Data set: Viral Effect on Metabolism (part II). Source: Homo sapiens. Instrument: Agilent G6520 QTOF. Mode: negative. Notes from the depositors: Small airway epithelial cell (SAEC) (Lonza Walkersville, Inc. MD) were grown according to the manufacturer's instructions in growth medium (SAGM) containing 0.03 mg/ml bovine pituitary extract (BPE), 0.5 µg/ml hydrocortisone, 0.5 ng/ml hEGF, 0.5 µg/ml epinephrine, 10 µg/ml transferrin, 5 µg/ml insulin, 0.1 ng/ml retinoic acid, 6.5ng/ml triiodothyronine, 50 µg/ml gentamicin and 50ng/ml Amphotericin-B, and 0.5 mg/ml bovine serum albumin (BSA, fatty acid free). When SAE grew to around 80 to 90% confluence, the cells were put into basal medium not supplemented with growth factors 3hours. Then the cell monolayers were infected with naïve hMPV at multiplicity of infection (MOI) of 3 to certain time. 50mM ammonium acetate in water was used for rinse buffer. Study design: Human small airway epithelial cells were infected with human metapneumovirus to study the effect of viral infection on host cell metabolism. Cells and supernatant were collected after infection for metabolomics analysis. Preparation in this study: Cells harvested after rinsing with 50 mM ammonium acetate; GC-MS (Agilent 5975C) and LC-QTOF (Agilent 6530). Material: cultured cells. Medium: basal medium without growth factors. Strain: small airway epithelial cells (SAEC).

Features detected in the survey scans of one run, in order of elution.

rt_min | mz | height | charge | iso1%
6.75 | 325.020 | 2.9e3 | - | -
6.75 | 307.011 | 1.1e3 | - | -
6.77 | 285.045 | 3.5e3 | - | -
6.77 | 345.089 | 2.1e3 | - | -
6.78 | 352.855 | 1.1e3 | - | -
6.78 | 174.957 | 1.0e3 | - | -
6.80 | 271.084 | 2.8e3 | - | -
6.80 | 291.100 | 1.3e3 | - | -
6.82 | 135.971 | 1.4e3 | - | -
6.83 | 248.049 | 1.7e3 | - | -
6.83 | 156.952 | 1.0e3 | - | -
6.85 | 317.089 | 1.1e3 | - | -
6.87 | 261.057 | 1.9e3 | - | -
6.87 | 220.065 | 1.6e3 | - | -
6.88 | 330.121 | 2.5e3 | - | -
6.88 | 140.033 | 1.5e3 | - | -
6.88 | 132.996 | 1.0e3 | - | -
6.90 | 211.064 | 1.9e3 | - | -
6.92 | 263.041 | 1.9e3 | - | -
6.92 | 248.045 | 1.5e3 | - | -
6.92 | 265.027 | 1.4e3 | - | -
6.92 | 388.131 | 1.0e3 | - | -
6.93 | 205.052 | 1.6e3 | - | -
6.93 | 194.986 | 1.2e3 | - | -
6.93 | 365.097 | 1.0e3 | - | -
6.95 | 242.177 | 1.4e3 | - | -
6.97 | 127.001 | 1.1e3 | - | -
6.98 | 287.101 | 1.2e3 | - | -
7.00 | 375.119 | 1.6e3 | - | -
7.00 | 348.115 | 1.5e3 | - | -
7.00 | 391.091 | 1.0e3 | - | -
7.02 | 74.025 | 2.0e3 | - | -
7.02 | 223.013 | 1.5e3 | - | -
7.03 | 168.046 | 2.6e3 | - | -
7.03 | 359.068 | 1.7e3 | - | -
7.03 | 449.127 | 1.0e3 | - | -
7.05 | 190.054 | 1.4e3 | - | -
7.05 | 435.117 | 1.0e3 | - | -
7.12 | 124.997 | 2.0e3 | - | -
7.12 | 359.135 | 1.5e3 | - | -
7.13 | 158.082 | 1.3e3 | - | -
7.15 | 336.098 | 1.4e3 | - | -
7.18 | 263.036 | 1.6e3 | - | -
7.20 | 267.080 | 2.3e3 | - | -
7.20 | 503.145 | 2.2e3 | - | -
7.20 | 359.130 | 1.5e3 | - | -
7.20 | 430.979 | 1.4e3 | - | -
7.20 | 223.014 | 1.1e3 | - | -
7.23 | 231.132 | 1.1e3 | - | -
7.27 | 681.161 | 1.3e3 | - | -
7.28 | 84.045 | 1.0e3 | - | -
7.35 | 129.049 | 2.8e3 | - | -
7.35 | 291.128 | 2.2e3 | - | -
7.35 | 499.136 | 1.3e3 | - | -
7.37 | 331.086 | 2.9e3 | - | -
7.37 | 394.229 | 1.2e3 | 1 | 38
7.37 | 483.172 | 1.1e3 | - | -
7.37 | 389.038 | 1.0e3 | - | -
7.40 | 833.238 | 1.7e3 | - | -
7.40 | 480.969 | 1.2e3 | - | -
7.42 | 358.134 | 2.9e3 | - | -
7.42 | 292.059 | 2.1e3 | - | -
7.42 | 426.154 | 1.1e3 | - | -
7.42 | 498.217 | 1.1e3 | - | -
7.43 | 359.064 | 1.7e3 | - | -
7.43 | 455.183 | 1.3e3 | - | -
7.53 | 384.143 | 2.8e3 | 1 | 20
7.53 | 269.247 | 1.4e3 | - | -
7.55 | 129.048 | 2.8e3 | - | -
7.55 | 388.814 | 1.0e3 | - | -
7.57 | 144.996 | 1.5e3 | - | -
7.57 | 498.219 | 1.1e3 | - | -
7.60 | 287.103 | 1.1e3 | - | -
7.63 | 499.140 | 1.3e3 | - | -
7.67 | 503.145 | 2.4e3 | - | -
7.67 | 513.109 | 1.7e3 | - | -
7.67 | 237.091 | 1.4e3 | - | -
7.67 | 231.134 | 1.1e3 | - | -
7.68 | 187.108 | 1.0e3 | - | -
7.70 | 519.118 | 1.9e3 | - | -
7.72 | 373.059 | 1.6e3 | - | -
7.72 | 174.059 | 1.1e3 | - | -
7.73 | 319.026 | 1.8e3 | - | -
7.73 | 427.180 | 1.1e3 | - | -
7.75 | 205.022 | 2.7e3 | - | -
7.75 | 817.265 | 1.5e3 | - | -
7.75 | 112.985 | 1.0e3 | - | -
7.77 | 291.125 | 1.8e3 | - | -
7.78 | 344.979 | 1.2e3 | - | -
7.80 | 242.076 | 1.9e3 | - | -
7.80 | 263.034 | 1.8e3 | - | -
7.80 | 217.119 | 1.5e3 | - | -
7.83 | 444.976 | 1.4e3 | - | -
7.87 | 124.995 | 2.3e3 | - | -
7.88 | 344.095 | 1.0e3 | - | -
7.90 | 539.121 | 2.6e3 | 1 | 27
7.90 | 555.095 | 1.8e3 | 1 | 32
7.92 | 372.080 | 1.1e3 | - | -
7.93 | 119.135 | 1.3e3 | - | -
7.93 | 165.021 | 1.1e3 | - | -
7.95 | 211.067 | 2.0e3 | - | -
7.96 | 225.002 | 1.4e3 | - | -
8.00 | 194.056 | 1.2e3 | - | -
8.01 | 530.964 | 1.1e3 | - | -
8.03 | 394.974 | 1.8e3 | - | -
8.06 | 444.992 | 2.7e3 | - | -
8.06 | 220.994 | 1.9e3 | - | -
8.10 | 431.016 | 2.3e3 | - | -
8.13 | 332.060 | 1.2e3 | - | -
8.13 | 331.088 | 1.2e3 | - | -
8.13 | 112.985 | 1.0e3 | - | -
8.15 | 444.995 | 2.2e3 | - | -
8.15 | 278.113 | 1.3e3 | - | -
8.20 | 146.174 | 1.3e3 | - | -
8.21 | 365.267 | 1.2e3 | - | -
8.21 | 316.067 | 1.1e3 | - | -
8.23 | 235.180 | 1.2e3 | - | -
8.25 | 216.067 | 1.2e3 | - | -
8.26 | 332.056 | 1.1e3 | - | -
8.28 | 129.046 | 1.6e3 | - | -
8.28 | 394.866 | 1.1e3 | - | -
8.33 | 202.053 | 1.5e3 | - | -
8.33 | 339.039 | 1.1e3 | - | -
8.35 | 134.895 | 2.5e3 | - | -
8.35 | 276.050 | 1.2e3 | - | -
8.35 | 334.911 | 1.0e3 | - | -
8.36 | 276.952 | 1.2e3 | - | -
8.36 | 269.248 | 1.1e3 | - | -
8.38 | 388.129 | 1.0e3 | - | -
8.43 | 214.041 | 3.0e3 | - | -
8.43 | 446.999 | 1.7e3 | - | -
8.43 | 504.959 | 1.6e3 | - | -
8.43 | 655.037 | 1.4e3 | - | -
8.43 | 502.961 | 1.4e3 | - | -
8.43 | 323.105 | 1.2e3 | - | -
8.45 | 597.078 | 1.5e3 | - | -
8.45 | 599.077 | 1.3e3 | - | -
8.45 | 487.280 | 1.2e3 | - | -
8.45 | 562.916 | 1.0e3 | - | -
8.46 | 272.086 | 1.6e3 | - | -
8.46 | 380.890 | 1.5e3 | - | -
8.46 | 309.076 | 1.5e3 | - | -
8.46 | 657.036 | 1.4e3 | - | -
8.48 | 336.907 | 1.1e3 | - | -
8.48 | 299.096 | 1.1e3 | - | -
8.50 | 220.996 | 1.5e3 | - | -
8.50 | 325.016 | 1.1e3 | - | -
8.50 | 714.994 | 1.0e3 | - | -
8.51 | 320.934 | 3.6e3 | - | -
8.51 | 378.893 | 3.0e3 | - | -
8.51 | 544.954 | 2.4e3 | - | -
8.51 | 546.944 | 2.2e3 | - | -
8.51 | 276.049 | 1.3e3 | - | -
8.51 | 334.911 | 1.2e3 | - | -
8.51 | 433.025 | 1.0e3 | - | -
8.53 | 380.069 | 1.4e3 | - | -
8.53 | 136.891 | 1.1e3 | - | -
8.53 | 602.904 | 1.0e3 | - | -
8.55 | 376.895 | 2.2e3 | - | -
8.55 | 309.080 | 1.8e3 | - | -
8.55 | 548.939 | 1.4e3 | - | -
8.55 | 394.864 | 1.1e3 | - | -
8.55 | 343.097 | 1.1e3 | - | -
8.56 | 121.029 | 1.7e3 | - | -
8.56 | 257.070 | 1.4e3 | - | -
8.58 | 322.941 | 1.1e3 | - | -
8.61 | 309.078 | 2.4e3 | - | -
8.61 | 631.149 | 2.4e3 | 1 | 30
8.61 | 573.191 | 1.9e3 | - | -
8.61 | 537.032 | 1.6e3 | - | -
8.61 | 583.010 | 1.5e3 | - | -
8.61 | 524.056 | 1.2e3 | - | -
8.61 | 481.067 | 1.0e3 | - | -
8.63 | 983.257 | 3.5e3 | - | -
8.63 | 997.014 | 2.7e3 | - | -
8.63 | 241.217 | 2.5e3 | - | -
8.63 | 325.184 | 2.1e3 | - | -
8.63 | 311.168 | 2.1e3 | - | -
8.63 | 749.063 | 1.9e3 | - | -
8.63 | 299.047 | 1.7e3 | - | -
8.63 | 747.066 | 1.6e3 | - | -
8.63 | 269.247 | 1.5e3 | - | -
8.63 | 339.198 | 1.5e3 | - | -
8.63 | 866.998 | 1.4e3 | - | -
8.63 | 183.013 | 1.2e3 | - | -
8.63 | 691.977 | 1.1e3 | - | -
8.65 | 579.017 | 3.2e3 | 1 | 24
8.65 | 225.002 | 2.6e3 | - | -
8.65 | 689.108 | 2.3e3 | 1 | 37
8.65 | 345.088 | 2.1e3 | - | -
8.65 | 594.975 | 1.4e3 | - | -
8.65 | 636.971 | 1.4e3 | - | -
8.65 | 257.067 | 1.4e3 | - | -
8.65 | 539.027 | 1.0e3 | - | -
8.66 | 479.074 | 2.1e3 | - | -
8.66 | 636.976 | 1.5e3 | - | -
8.66 | 525.055 | 1.5e3 | - | -
8.66 | 949.186 | 1.1e3 | - | -
8.68 | 274.051 | 2.7e3 | - | -
8.68 | 638.972 | 2.1e3 | - | -
8.68 | 383.160 | 2.0e3 | - | -
8.68 | 428.938 | 1.2e3 | - | -
8.68 | 421.110 | 1.2e3 | - | -
8.68 | 394.976 | 1.1e3 | - | -
8.68 | 329.091 | 1.1e3 | - | -
8.68 | 226.999 | 1.1e3 | - | -
8.70 | 841.095 | 2.0e3 | - | -
8.70 | 985.257 | 1.1e3 | - | -
8.71 | 781.138 | 3.5e3 | 1 | 31
8.71 | 319.025 | 2.2e3 | - | -
8.71 | 839.099 | 1.8e3 | - | -
8.71 | 407.143 | 1.4e3 | - | -
8.71 | 640.971 | 1.0e3 | - | -
8.73 | 427.125 | 1.5e3 | - | -
8.73 | 411.050 | 1.3e3 | - | -
8.73 | 843.092 | 1.0e3 | - | -
8.75 | 248.043 | 2.3e3 | - | -
8.75 | 313.021 | 2.0e3 | - | -
8.75 | 257.061 | 1.5e3 | - | -
8.75 | 1041.219 | 1.4e3 | 1 | 42
8.75 | 316.062 | 1.1e3 | - | -
8.75 | 275.052 | 1.1e3 | - | -
8.76 | 321.093 | 1.3e3 | - | -
8.76 | 217.118 | 1.2e3 | - | -
8.76 | 925.304 | 1.2e3 | - | -
8.76 | 899.053 | 1.2e3 | - | -
8.78 | 344.980 | 1.1e3 | - | -
8.80 | 180.996 | 1.9e3 | - | -
8.80 | 1043.218 | 1.1e3 | - | -
8.80 | 457.145 | 1.1e3 | - | -
8.81 | 377.046 | 2.0e3 | - | -
8.81 | 457.150 | 1.2e3 | - | -
8.83 | 478.186 | 3.0e3 | 1 | 45
8.88 | 160.842 | 2.3e3 | - | -
8.88 | 356.005 | 2.2e3 | - | -
8.88 | 774.229 | 1.3e3 | - | -
8.90 | 571.103 | 2.7e3 | 1 | 21
8.91 | 831.183 | 2.1e3 | 1 | 40
8.91 | 775.225 | 1.2e3 | - | -
8.91 | 211.063 | 1.2e3 | - | -
8.95 | 773.225 | 3.4e3 | - | -
8.95 | 1033.307 | 2.2e3 | 1 | 52
8.95 | 573.100 | 1.7e3 | - | -
8.95 | 761.249 | 1.6e3 | - | -
8.95 | 434.950 | 1.0e3 | - | -
8.95 | 388.818 | 1.0e3 | - | -
8.96 | 515.145 | 1.5e3 | - | -
8.96 | 889.143 | 1.2e3 | - | -
8.98 | 501.171 | 2.4e3 | - | -
9.00 | 997.350 | 1.3e3 | 1 | 60
9.00 | 1091.265 | 1.0e3 | - | -
9.01 | 411.044 | 1.7e3 | - | -
9.01 | 891.142 | 1.3e3 | - | -
9.03 | 629.061 | 2.0e3 | - | -
9.05 | 305.021 | 1.3e3 | - | -
9.06 | 521.149 | 1.0e3 | - | -
9.08 | 1079.288 | 1.2e3 | - | -
9.10 | 214.033 | 1.9e3 | - | -
9.10 | 152.937 | 1.3e3 | - | -
9.11 | 364.116 | 2.1e3 | - | -
9.11 | 430.961 | 1.0e3 | - | -
9.13 | 186.041 | 2.0e3 | - | -
9.15 | 347.081 | 1.0e3 | - | -
9.18 | 415.145 | 1.8e3 | - | -
9.18 | 474.109 | 1.5e3 | - | -
9.18 | 289.070 | 1.1e3 | - | -
9.18 | 416.139 | 1.0e3 | - | -
9.20 | 161.995 | 2.2e3 | - | -
9.20 | 181.001 | 1.6e3 | - | -
9.20 | 637.067 | 1.4e3 | - | -
9.20 | 370.978 | 1.2e3 | - | -
9.20 | 590.015 | 1.0e3 | - | -
9.21 | 674.221 | 3.1e3 | - | -
9.21 | 236.066 | 2.0e3 | - | -
9.21 | 732.182 | 1.7e3 | - | -
9.21 | 579.155 | 1.6e3 | - | -
9.21 | 253.072 | 1.5e3 | - | -
9.21 | 458.976 | 1.1e3 | - | -
9.23 | 530.059 | 2.1e3 | - | -
9.23 | 474.918 | 1.6e3 | - | -
9.23 | 689.018 | 1.6e3 | - | -
9.23 | 422.080 | 1.0e3 | - | -
9.23 | 792.141 | 1.0e3 | - | -
9.25 | 214.030 | 2.5e3 | - | -
9.25 | 137.035 | 2.1e3 | - | -
9.25 | 790.141 | 1.3e3 | - | -
9.26 | 474.101 | 1.6e3 | - | -
9.26 | 231.063 | 1.0e3 | - | -
9.28 | 675.221 | 1.1e3 | - | -
9.28 | 949.099 | 1.1e3 | - | -
9.30 | 472.100 | 3.5e3 | - | -
9.30 | 136.048 | 1.0e3 | - | -
9.31 | 391.126 | 1.1e3 | - | -
9.35 | 473.102 | 1.0e3 | - | -
9.36 | 415.144 | 2.1e3 | - | -
9.36 | 209.073 | 1.7e3 | - | -
9.36 | 908.056 | 1.3e3 | - | -
9.36 | 269.979 | 1.1e3 | - | -
9.38 | 426.940 | 1.2e3 | - | -
9.38 | 458.972 | 1.1e3 | - | -
9.38 | 734.188 | 1.0e3 | - | -
9.41 | 195.810 | 2.4e3 | - | -
9.41 | 423.077 | 1.6e3 | 1 | 41
9.43 | 792.145 | 1.1e3 | - | -
9.45 | 271.085 | 1.4e3 | - | -
9.45 | 486.891 | 1.2e3 | - | -
9.45 | 246.979 | 1.2e3 | - | -
9.45 | 433.183 | 1.0e3 | - | -
9.46 | 415.965 | 1.0e3 | - | -
9.48 | 518.185 | 1.5e3 | - | -
9.48 | 114.021 | 1.2e3 | - | -
9.48 | 262.065 | 1.0e3 | - | -
9.50 | 214.038 | 3.1e3 | - | -
9.50 | 305.021 | 1.8e3 | - | -
9.50 | 241.215 | 1.3e3 | - | -
9.50 | 345.086 | 1.2e3 | - | -
9.50 | 648.195 | 1.0e3 | - | -
9.51 | 113.034 | 1.9e3 | - | -
9.51 | 590.833 | 1.5e3 | - | -
9.53 | 160.842 | 2.6e3 | - | -
9.53 | 152.883 | 2.5e3 | - | -
9.53 | 486.896 | 1.1e3 | - | -
9.55 | 706.752 | 1.2e3 | - | -
9.55 | 789.194 | 1.1e3 | - | -
9.56 | 1107.001 | 2.8e3 | - | -
9.56 | 732.005 | 2.5e3 | - | -
9.56 | 702.756 | 1.4e3 | - | -
9.58 | 1164.960 | 2.3e3 | - | -
9.58 | 734.998 | 2.1e3 | - | -
9.58 | 378.984 | 1.1e3 | - | -
9.60 | 411.968 | 2.4e3 | - | -
9.60 | 270.797 | 2.1e3 | - | -
9.60 | 644.797 | 2.1e3 | - | -
9.60 | 305.023 | 1.8e3 | - | -
9.60 | 368.981 | 1.7e3 | - | -
9.60 | 550.863 | 1.2e3 | - | -
9.60 | 1162.963 | 1.0e3 | - | -
9.61 | 214.044 | 2.4e3 | - | -
9.61 | 730.007 | 1.9e3 | - | -
9.61 | 309.080 | 1.2e3 | - | -
9.61 | 531.216 | 1.0e3 | - | -
9.63 | 527.129 | 2.2e3 | - | -
9.63 | 134.897 | 1.9e3 | - | -
9.63 | 704.753 | 1.8e3 | - | -
9.63 | 253.072 | 1.1e3 | - | -
9.63 | 504.031 | 1.1e3 | - | -
9.65 | 848.917 | 3.5e3 | 1 | 29
9.65 | 181.004 | 2.5e3 | - | -
9.65 | 152.938 | 1.6e3 | - | -
9.65 | 210.039 | 1.6e3 | - | -
9.65 | 437.004 | 1.2e3 | - | -
9.65 | 494.901 | 1.2e3 | - | -
9.66 | 524.297 | 3.2e3 | 1 | 35
9.66 | 150.886 | 2.4e3 | - | -
9.66 | 964.835 | 2.3e3 | - | -
9.66 | 474.919 | 2.3e3 | - | -
9.66 | 844.927 | 2.2e3 | - | -
9.66 | 579.151 | 1.4e3 | - | -
9.66 | 936.124 | 1.3e3 | - | -
9.68 | 459.052 | 2.0e3 | - | -
9.68 | 529.116 | 1.9e3 | - | -
9.68 | 313.021 | 1.8e3 | - | -
9.68 | 457.151 | 1.4e3 | - | -
9.68 | 428.938 | 1.3e3 | - | -
9.68 | 648.791 | 1.2e3 | - | -
9.68 | 473.921 | 1.1e3 | - | -
9.68 | 1041.033 | 1.0e3 | - | -
9.70 | 268.800 | 2.9e3 | - | -
9.70 | 588.836 | 2.8e3 | - | -
9.70 | 906.876 | 2.6e3 | - | -
9.70 | 413.966 | 2.4e3 | - | -
9.70 | 904.878 | 2.3e3 | - | -
9.70 | 492.906 | 2.1e3 | - | -
9.70 | 584.841 | 1.8e3 | - | -
9.70 | 676.044 | 1.7e3 | - | -
9.70 | 469.928 | 1.5e3 | - | -
9.70 | 908.874 | 1.4e3 | - | -
9.70 | 211.071 | 1.2e3 | - | -
9.70 | 762.712 | 1.1e3 | - | -
9.71 | 902.882 | 1.1e3 | - | -
9.71 | 112.985 | 1.1e3 | - | -
9.71 | 132.920 | 1.0e3 | - | -
9.71 | 233.057 | 1.0e3 | - | -
9.73 | 1047.045 | 2.4e3 | - | -
9.73 | 990.088 | 1.5e3 | - | -
9.73 | 744.973 | 1.2e3 | - | -
9.75 | 266.803 | 2.2e3 | - | -
9.75 | 579.167 | 1.9e3 | - | -
9.75 | 787.198 | 1.6e3 | - | -
9.75 | 416.963 | 1.4e3 | - | -
9.76 | 966.833 | 1.8e3 | - | -
9.76 | 532.877 | 1.7e3 | - | -
9.76 | 995.077 | 1.5e3 | - | -
9.76 | 322.077 | 1.4e3 | - | -
9.76 | 1007.058 | 1.2e3 | - | -
9.78 | 1051.040 | 3.3e3 | - | -
9.78 | 1166.957 | 2.4e3 | 1 | 40
9.78 | 637.075 | 1.7e3 | - | -
9.78 | 677.039 | 1.6e3 | - | -
9.78 | 378.980 | 1.3e3 | - | -
